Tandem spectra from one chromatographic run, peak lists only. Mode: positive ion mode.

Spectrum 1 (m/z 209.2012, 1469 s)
"m/e","I(rel)"
"69.0985","35"
"124.1447","145"
"139.1757","536"
"149.0191","735"
"153.1547","152"
"166.1982","115"
"167.0505","492"
"181.1408","38"
"191.1743","999"
"192.2238","227"

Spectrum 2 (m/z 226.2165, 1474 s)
"m/e","I(rel)"
"100.0809","999"
"123.1228","180"
"141.1671","619"
"150.1937","128"
"166.1143","848"
"167.1549","698"
"168.1582","199"
"169.1791","94"
"208.1136","467"
"209.2096","101"

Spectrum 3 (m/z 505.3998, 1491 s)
"m/e","I(rel)"
"253.0247","120"
"320.0393","84"
"445.2620","126"
"446.2451","92"
"447.2920","217"
"461.2251","76"
"469.2206","79"
"487.3127","295"
"488.2857","71"
"496.9831","999"

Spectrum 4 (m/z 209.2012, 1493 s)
"m/e","I(rel)"
"139.1666","393"
"147.1596","34"
"149.0835","904"
"152.1264","265"
"166.2109","78"
"167.0515","569"
"168.0520","92"
"182.1955","800"
"191.0663","999"
"192.2279","244"

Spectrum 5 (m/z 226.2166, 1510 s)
"m/e","I(rel)"
"123.1002","220"
"140.1852","71"
"141.0958","544"
"166.1031","999"
"167.1650","659"
"169.1213","104"
"180.0626","76"
"184.2346","125"
"208.1790","446"
"209.1913","111"

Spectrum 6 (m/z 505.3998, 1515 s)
"m/e","I(rel)"
"253.0054","132"
"420.0050","62"
"421.1962","94"
"445.2951","180"
"447.2073","135"
"469.3457","59"
"487.3866","325"
"488.4210","149"
"496.8954","999"
"497.4978","398"

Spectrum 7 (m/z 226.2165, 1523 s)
"m/e","I(rel)"
"100.1178","910"
"123.1584","168"
"141.1629","563"
"166.0957","999"
"167.1541","497"
"168.1772","273"
"184.2326","73"
"185.0565","101"
"208.1712","337"
"209.1939","118"

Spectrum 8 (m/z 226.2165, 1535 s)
"m/e","I(rel)"
"86.0856","813"
"100.0934","999"
"123.0973","121"
"140.1496","89"
"141.0955","621"
"166.0792","829"
"167.1482","583"
"169.1499","65"
"208.1332","305"
"209.1865","77"

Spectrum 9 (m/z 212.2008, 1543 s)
"m/e","I(rel)"
"100.1004","889"
"123.1456","392"
"141.1069","999"
"152.1789","627"
"153.1889","353"
"154.1449","292"
"155.1324","150"
"194.0650","462"
"195.1582","200"
"212.1970","946"

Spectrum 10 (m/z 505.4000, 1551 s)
"m/e","I(rel)"
"253.0559","135"
"391.4704","62"
"417.3531","59"
"445.2857","273"
"447.2448","410"
"464.1019","58"
"469.2602","59"
"487.4597","447"
"488.3246","131"
"497.0777","999"

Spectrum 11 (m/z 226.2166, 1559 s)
"m/e","I(rel)"
"100.0806","719"
"123.0999","138"
"140.1221","110"
"141.1819","435"
"166.0957","681"
"169.1872","48"
"184.1516","50"
"208.2018","307"
"209.1418","90"
"226.2141","999"

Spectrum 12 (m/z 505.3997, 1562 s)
"m/e","I(rel)"
"253.0932","87"
"387.0139","45"
"417.1901","40"
"421.0735","51"
"445.2110","197"
"446.2393","82"
"447.2654","117"
"487.2911","265"
"488.3244","159"
"497.1009","999"

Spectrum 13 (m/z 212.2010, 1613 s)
"m/e","I(rel)"
"58.0830","74"
"72.0936","999"
"123.1295","263"
"137.9582","53"
"141.0787","873"
"152.1313","586"
"153.1725","307"
"166.1383","95"
"194.1114","282"
"195.1952","113"

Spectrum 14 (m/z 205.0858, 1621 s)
"m/e","I(rel)"
"163.1132","189"
"205.0863","999"

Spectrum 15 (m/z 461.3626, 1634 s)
"m/e","I(rel)"
"85.0623","366"
"99.0889","391"
"141.0713","769"
"149.0167","84"
"155.1514","626"
"289.0240","999"
"303.0937","879"
"307.1558","336"
"321.1795","300"
"443.1705","102"

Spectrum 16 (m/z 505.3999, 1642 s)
"m/e","I(rel)"
"253.0747","249"
"370.8593","122"
"445.1827","136"
"446.2794","80"
"447.3338","81"
"487.4881","296"
"488.5280","170"
"496.9045","999"
"497.5227","211"
"505.3956","976"

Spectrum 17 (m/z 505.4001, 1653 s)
"m/e","I(rel)"
"253.0304","209"
"420.0677","62"
"421.1276","77"
"445.1866","256"
"446.0574","108"
"447.3038","136"
"469.1326","68"
"487.4584","271"
"488.5091","123"
"497.0748","999"

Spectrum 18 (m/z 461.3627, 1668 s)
"m/e","I(rel)"
"85.0476","349"
"99.0562","457"
"141.0829","939"
"148.9952","109"
"155.0956","665"
"289.1422","953"
"303.0461","999"
"307.1320","366"
"321.1529","338"
"443.2485","129"

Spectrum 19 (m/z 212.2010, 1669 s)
"m/e","I(rel)"
"83.0962","37"
"116.1266","45"
"123.1540","271"
"126.1577","164"
"141.1285","999"
"153.1968","372"
"155.1338","104"
"166.2080","57"
"194.1595","453"
"195.2212","177"

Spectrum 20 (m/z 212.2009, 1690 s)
"m/e","I(rel)"
"108.1400","22"
"136.0576","35"
"152.1573","598"
"153.1571","254"
"155.1812","84"
"166.1104","48"
"176.1294","43"
"193.1861","37"
"194.1600","391"
"212.1982","999"

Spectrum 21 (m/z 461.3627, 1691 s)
"m/e","I(rel)"
"85.0970","455"
"99.0316","513"
"141.1055","919"
"149.0043","105"
"155.1071","697"
"289.0818","975"
"303.0785","999"
"307.1392","361"
"321.2719","341"
"443.2168","126"

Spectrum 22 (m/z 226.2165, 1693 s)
"m/e","I(rel)"
"72.0175","115"
"86.1112","853"
"100.1087","999"
"150.1396","153"
"166.1262","812"
"167.1566","639"
"168.1912","269"
"180.2053","40"
"184.1461","70"
"208.2264","302"

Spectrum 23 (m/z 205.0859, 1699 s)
"m/e","I(rel)"
"197.8106","193"
"205.0855","999"

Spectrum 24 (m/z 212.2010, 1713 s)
"m/e","I(rel)"
"86.0799","999"
"100.1119","436"
"114.1458","50"
"126.1692","94"
"127.1145","68"
"141.1828","446"
"153.1583","179"
"169.2187","64"
"194.1866","143"
"195.2077","100"

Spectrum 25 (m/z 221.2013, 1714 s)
"m/e","I(rel)"
"111.0311","135"
"161.0345","222"
"162.0897","327"
"163.1786","142"
"173.1743","129"
"175.1379","310"
"179.1179","145"
"193.1489","113"
"203.1578","999"
"204.2043","541"

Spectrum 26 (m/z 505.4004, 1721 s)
"m/e","I(rel)"
"421.1710","138"
"445.4428","218"
"446.4385","168"
"447.1560","427"
"448.1931","161"
"461.1490","139"
"463.0609","145"
"487.2861","524"
"496.8491","999"
"497.5121","663"

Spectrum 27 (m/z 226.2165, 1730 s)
"m/e","I(rel)"
"86.1030","999"
"123.1639","201"
"140.1736","98"
"141.1066","581"
"150.1889","150"
"166.1439","963"
"167.1720","956"
"168.1875","314"
"208.1300","276"
"209.2415","84"

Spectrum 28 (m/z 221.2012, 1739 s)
"m/e","I(rel)"
"122.8989","83"
"161.0616","449"
"162.0884","333"
"165.2015","77"
"175.1875","264"
"177.2050","149"
"179.1682","184"
"193.1578","146"
"203.1459","999"
"204.1315","519"

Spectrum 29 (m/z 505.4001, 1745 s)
"m/e","I(rel)"
"392.9835","165"
"421.0263","199"
"445.1706","320"
"446.1791","231"
"447.1212","822"
"448.0927","154"
"487.5192","402"
"488.4313","219"
"496.8503","999"
"497.5046","551"

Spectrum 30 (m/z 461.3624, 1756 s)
"m/e","I(rel)"
"85.0957","361"
"99.0754","446"
"141.1184","768"
"155.1091","565"
"289.1189","999"
"303.1231","757"
"307.2426","333"
"321.2025","268"
"403.1469","170"
"443.3153","109"

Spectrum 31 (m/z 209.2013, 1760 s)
"m/e","I(rel)"
"100.0675","214"
"124.0817","177"
"139.1183","462"
"149.0014","940"
"153.1541","178"
"166.9438","612"
"167.9997","30"
"191.0769","999"
"192.1469","195"
"206.1753","52"

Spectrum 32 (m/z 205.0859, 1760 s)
"m/e","I(rel)"
"147.0020","200"
"205.0856","999"

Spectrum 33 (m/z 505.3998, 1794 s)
"m/e","I(rel)"
"253.0401","105"
"387.0397","131"
"419.7362","96"
"421.0691","118"
"445.1880","256"
"447.2442","335"
"469.2352","95"
"487.4139","294"
"496.8675","999"
"497.4788","426"

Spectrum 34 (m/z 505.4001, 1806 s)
"m/e","I(rel)"
"387.3716","114"
"421.1878","80"
"437.2040","98"
"445.2226","136"
"446.2446","82"
"447.2970","238"
"461.7422","93"
"487.4220","342"
"488.2866","302"
"497.0697","999"

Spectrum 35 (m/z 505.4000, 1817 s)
"m/e","I(rel)"
"319.8701","67"
"421.1502","84"
"423.0456","67"
"443.9739","75"
"445.3250","198"
"446.3069","87"
"447.2254","179"
"487.2134","213"
"488.3184","181"
"497.1841","999"

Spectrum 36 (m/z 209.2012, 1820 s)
"m/e","I(rel)"
"139.1399","396"
"148.9821","902"
"152.1453","306"
"153.1416","151"
"166.2014","80"
"167.1167","530"
"168.0510","46"
"182.2136","654"
"190.9973","999"
"192.1374","243"

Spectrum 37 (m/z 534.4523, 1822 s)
"m/e","I(rel)"
"186.1512","462"
"385.2548","292"
"449.0076","383"
"453.1201","377"
"474.4626","258"
"475.2697","758"
"476.2896","598"
"477.1813","520"
"516.2982","873"
"517.2900","999"

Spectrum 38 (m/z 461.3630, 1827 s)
"m/e","I(rel)"
"85.0906","368"
"99.0941","459"
"141.0947","874"
"149.1140","90"
"155.1583","562"
"289.0704","999"
"303.0765","803"
"307.1746","420"
"321.1928","313"
"403.1109","150"

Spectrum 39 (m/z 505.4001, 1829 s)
"m/e","I(rel)"
"421.0247","318"
"445.2847","272"
"446.1815","163"
"447.1225","539"
"463.4818","143"
"464.2162","135"
"487.3063","503"
"488.2733","410"
"496.8098","999"
"497.4289","929"

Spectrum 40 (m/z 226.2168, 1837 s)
"m/e","I(rel)"
"86.1105","727"
"100.1328","982"
"123.1099","194"
"141.0791","360"
"166.0882","999"
"168.1431","215"
"169.2165","112"
"185.0148","83"
"208.2017","241"
"209.1084","84"

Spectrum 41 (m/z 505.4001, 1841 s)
"m/e","I(rel)"
"387.0993","114"
"420.1284","62"
"421.1418","77"
"445.2169","183"
"447.2883","85"
"448.2892","60"
"487.3697","174"
"488.3084","208"
"497.1044","999"
"505.4039","691"

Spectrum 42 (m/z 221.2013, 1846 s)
"m/e","I(rel)"
"136.1112","74"
"147.1773","76"
"162.0560","411"
"175.1567","344"
"177.1516","119"
"179.1767","191"
"192.0291","81"
"193.2469","110"
"203.2324","999"
"204.1554","740"

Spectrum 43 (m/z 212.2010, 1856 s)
"m/e","I(rel)"
"72.0960","636"
"86.1061","999"
"100.1288","449"
"123.1424","129"
"141.1136","503"
"152.1661","286"
"153.1035","214"
"170.1464","95"
"194.2099","145"
"195.2348","91"

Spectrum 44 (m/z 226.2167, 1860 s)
"m/e","I(rel)"
"72.0303","112"
"123.1409","117"
"141.1198","407"
"150.1078","91"
"166.1260","857"
"167.1312","480"
"184.1692","60"
"208.1985","199"
"209.1588","96"
"226.2183","999"

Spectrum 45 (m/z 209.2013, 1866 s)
"m/e","I(rel)"
"124.1067","125"
"139.1074","490"
"149.1226","944"
"152.1386","331"
"163.1793","44"
"166.1811","115"
"167.1398","568"
"182.2347","999"
"191.0288","974"
"192.1933","188"

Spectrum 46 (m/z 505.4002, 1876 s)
"m/e","I(rel)"
"371.0185","51"
"420.1342","47"
"421.0490","66"
"445.1684","156"
"446.2051","62"
"447.1537","134"
"469.0693","50"
"487.2105","180"
"488.2133","91"
"497.0371","999"

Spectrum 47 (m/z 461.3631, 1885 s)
"m/e","I(rel)"
"85.0956","350"
"99.0833","392"
"141.0869","775"
"155.1810","619"
"289.0677","999"
"303.0771","808"
"307.1531","394"
"321.2055","306"
"403.2069","118"
"452.8707","127"

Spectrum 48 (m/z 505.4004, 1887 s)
"m/e","I(rel)"
"387.3395","88"
"419.9476","110"
"445.1777","206"
"447.1125","280"
"459.3618","88"
"469.3169","90"
"487.4967","235"
"496.8770","861"
"497.5256","274"
"505.3978","999"

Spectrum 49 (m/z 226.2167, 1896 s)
"m/e","I(rel)"
"141.1717","351"
"142.0959","29"
"150.0919","129"
"166.0463","999"
"167.1723","468"
"168.2113","229"
"169.1899","57"
"180.1342","77"
"184.2111","48"
"185.0704","58"

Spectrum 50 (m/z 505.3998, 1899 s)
"m/e","I(rel)"
"387.0595","73"
"420.2831","94"
"421.0763","117"
"445.2343","257"
"446.1314","108"
"447.1737","189"
"469.2138","77"
"487.4712","364"
"488.4651","175"
"497.0778","999"

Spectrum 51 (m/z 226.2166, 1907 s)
"m/e","I(rel)"
"86.0812","724"
"100.0768","836"
"123.0855","149"
"141.1295","615"
"150.1825","93"
"166.0970","999"
"167.1140","532"
"184.1084","107"
"208.0845","301"
"209.1820","93"

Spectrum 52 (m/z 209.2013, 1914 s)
"m/e","I(rel)"
"113.1102","46"
"139.1558","526"
"149.0176","903"
"150.1562","50"
"152.1553","286"
"167.1271","593"
"182.1480","862"
"189.8478","47"
"191.0473","999"
"192.2143","141"

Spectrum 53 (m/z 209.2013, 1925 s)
"m/e","I(rel)"
"100.0744","212"
"110.1345","33"
"149.0935","879"
"153.1758","116"
"167.0590","501"
"168.0428","35"
"181.2139","29"
"182.2370","641"
"191.0622","999"
"206.1371","55"

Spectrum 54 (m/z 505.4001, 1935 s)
"m/e","I(rel)"
"389.2038","65"
"421.0769","86"
"428.0636","67"
"445.2864","131"
"446.5262","120"
"447.2251","123"
"461.1338","86"
"487.3406","222"
"488.3598","192"
"496.9877","999"

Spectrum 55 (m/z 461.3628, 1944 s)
"m/e","I(rel)"
"85.1085","402"
"99.1210","396"
"141.1469","840"
"149.0111","117"
"155.1610","637"
"289.0954","999"
"303.1143","959"
"307.1889","389"
"321.1857","314"
"403.1057","112"

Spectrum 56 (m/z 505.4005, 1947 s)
"m/e","I(rel)"
"387.2253","57"
"417.3270","66"
"419.6938","70"
"421.1518","69"
"445.1502","228"
"446.3690","114"
"447.2780","258"
"487.4659","213"
"488.3269","225"
"497.1247","999"

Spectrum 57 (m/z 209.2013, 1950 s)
"m/e","I(rel)"
"124.1158","107"
"139.1154","373"
"149.0984","999"
"153.1456","79"
"167.1730","380"
"182.1901","722"
"191.0738","872"
"192.2443","150"
"206.2593","80"
"209.2021","782"

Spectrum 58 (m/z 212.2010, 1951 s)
"m/e","I(rel)"
"86.1142","999"
"100.1054","454"
"123.1652","121"
"140.1757","80"
"141.1649","542"
"152.1944","338"
"153.0952","215"
"154.1324","183"
"170.1173","73"
"194.2002","152"

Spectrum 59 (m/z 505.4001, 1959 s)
"m/e","I(rel)"
"387.2067","106"
"420.9352","168"
"445.1451","435"
"446.2180","158"
"447.1974","294"
"448.2891","92"
"487.3573","391"
"488.3604","237"
"496.9028","999"
"497.5042","341"

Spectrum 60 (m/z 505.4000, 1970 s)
"m/e","I(rel)"
"252.9919","74"
"420.1879","72"
"421.0318","90"
"445.1653","190"
"446.1581","110"
"447.2247","173"
"469.2747","61"
"487.2774","134"
"488.4046","222"
"497.0427","999"

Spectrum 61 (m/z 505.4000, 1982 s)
"m/e","I(rel)"
"420.1083","95"
"421.0476","83"
"423.4908","92"
"445.3076","156"
"446.1554","79"
"447.1472","287"
"464.1528","70"
"487.3988","239"
"488.3297","142"
"497.0421","999"

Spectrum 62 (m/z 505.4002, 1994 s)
"m/e","I(rel)"
"387.1663","84"
"393.1347","107"
"423.3835","93"
"443.1136","76"
"445.1601","206"
"447.1093","124"
"461.0855","77"
"487.3399","337"
"488.3354","149"
"497.0449","999"

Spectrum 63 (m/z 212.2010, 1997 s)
"m/e","I(rel)"
"72.0976","541"
"86.1057","999"
"100.1101","411"
"123.1589","166"
"126.1610","76"
"152.1958","318"
"154.0917","138"
"194.1377","110"
"195.2257","89"
"212.1978","562"

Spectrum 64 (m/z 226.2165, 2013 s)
"m/e","I(rel)"
"86.0858","691"
"100.0769","653"
"123.1077","120"
"140.1292","78"
"141.1058","450"
"166.1429","999"
"167.1813","447"
"168.1451","195"
"208.2322","293"
"209.1745","88"

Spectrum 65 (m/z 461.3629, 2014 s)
"m/e","I(rel)"
"85.0910","410"
"99.0868","463"
"141.1750","794"
"155.1140","675"
"289.1160","983"
"303.0910","999"
"307.2169","418"
"321.1619","294"
"403.1612","109"
"443.3074","134"

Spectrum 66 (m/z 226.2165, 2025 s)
"m/e","I(rel)"
"72.0564","82"
"86.1133","602"
"100.1080","755"
"141.0658","375"
"166.0877","999"
"167.1707","457"
"168.1986","192"
"184.0702","63"
"208.1268","157"
"209.1466","86"

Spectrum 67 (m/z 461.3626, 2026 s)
"m/e","I(rel)"
"85.0698","395"
"99.0597","417"
"141.0806","834"
"155.1233","642"
"288.2383","132"
"289.0905","999"
"303.0818","999"
"307.1454","372"
"321.1489","307"
"403.1866","132"

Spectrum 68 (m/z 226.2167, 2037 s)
"m/e","I(rel)"
"123.1205","151"
"140.1820","90"
"141.1293","413"
"166.0945","999"
"167.1831","537"
"168.1507","156"
"169.1479","79"
"184.2170","60"
"208.2101","258"
"209.1550","75"

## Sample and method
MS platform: LTQ Velos ETD
This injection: method: lipidomics LC-MS/MS positive mode; run type: blank
Dataset: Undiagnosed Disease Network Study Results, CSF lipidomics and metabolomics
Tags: metabolomics, lipidomics, rare disease, undiagnosed diseases, cerebrospinal fluid
